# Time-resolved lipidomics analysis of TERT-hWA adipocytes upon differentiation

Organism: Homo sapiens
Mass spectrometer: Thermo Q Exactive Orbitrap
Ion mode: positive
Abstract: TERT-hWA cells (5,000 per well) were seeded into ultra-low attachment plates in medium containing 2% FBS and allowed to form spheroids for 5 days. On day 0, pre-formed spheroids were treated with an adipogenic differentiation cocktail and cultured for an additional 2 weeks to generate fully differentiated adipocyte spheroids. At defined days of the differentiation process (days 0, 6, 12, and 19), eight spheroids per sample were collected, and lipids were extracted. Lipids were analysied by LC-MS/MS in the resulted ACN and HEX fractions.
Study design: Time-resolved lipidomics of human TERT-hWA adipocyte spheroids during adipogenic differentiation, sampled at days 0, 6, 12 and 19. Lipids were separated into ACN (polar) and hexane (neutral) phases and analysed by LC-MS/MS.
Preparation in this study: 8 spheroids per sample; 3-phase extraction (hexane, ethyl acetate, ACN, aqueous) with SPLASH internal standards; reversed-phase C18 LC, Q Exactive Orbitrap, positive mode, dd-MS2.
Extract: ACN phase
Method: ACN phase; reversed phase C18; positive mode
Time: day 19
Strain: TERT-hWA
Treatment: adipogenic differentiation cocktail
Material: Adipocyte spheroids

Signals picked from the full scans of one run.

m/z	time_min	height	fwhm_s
260.002	33.91	1.0e4	41
328.285	33.91	9.6e3	71
416.908	33.96	1.3e4	74
342.964	33.96	1.2e4	82
265.181	33.96	9.3e3	71
397.877	34.00	1.6e4	87
433.820	34.00	1.3e4	74
356.849	34.00	1.0e4	68
389.947	34.00	9.6e3	24
290.285	34.00	9.1e3	44
282.192	34.00	8.4e3	14
342.870	34.00	7.8e3	27
338.925	34.05	1.7e4	87
726.632	34.05	1.2e4	60
360.906	34.05	1.1e4	60
362.255	34.05	1.0e4	71
500.726	34.09	1.6e4	90
402.250	34.09	1.2e4	74
556.708	34.09	1.2e4	82
514.756	34.09	1.1e4	55
511.780	34.09	1.0e4	25
364.862	34.09	1.0e4	41
283.154	34.09	9.1e3	24
260.223	34.09	9.1e3	19
388.235	34.09	9.0e3	41
270.207	34.14	1.1e4	76
385.813	34.14	1.0e4	55
504.746	34.14	9.7e3	52
329.325	34.14	9.2e3	44
296.875	34.14	9.2e3	55
302.270	34.14	8.1e3	16
453.862	34.23	9.5e3	19
431.858	34.23	9.1e3	24
582.744	34.28	1.1e4	71
310.202	34.28	1.1e4	57
696.788	34.28	9.9e3	74
344.186	34.32	1.1e4	24
428.797	34.32	9.6e3	30
330.171	34.32	9.5e3	27
328.151	34.37	9.0e3	22
386.254	34.41	1.1e4	30
600.672	34.41	1.0e4	87
396.333	34.41	8.2e3	22
370.819	34.51	1.3e4	74
698.734	34.51	1.1e4	19
338.233	34.51	1.1e4	30
271.191	34.51	8.8e3	24
448.827	34.51	8.4e3	16
452.845	34.55	9.3e3	22
265.144	34.60	9.7e3	46
454.329	34.64	1.1e4	74
646.729	34.64	1.1e4	24
574.732	34.69	1.1e4	35
370.808	34.69	8.3e3	25
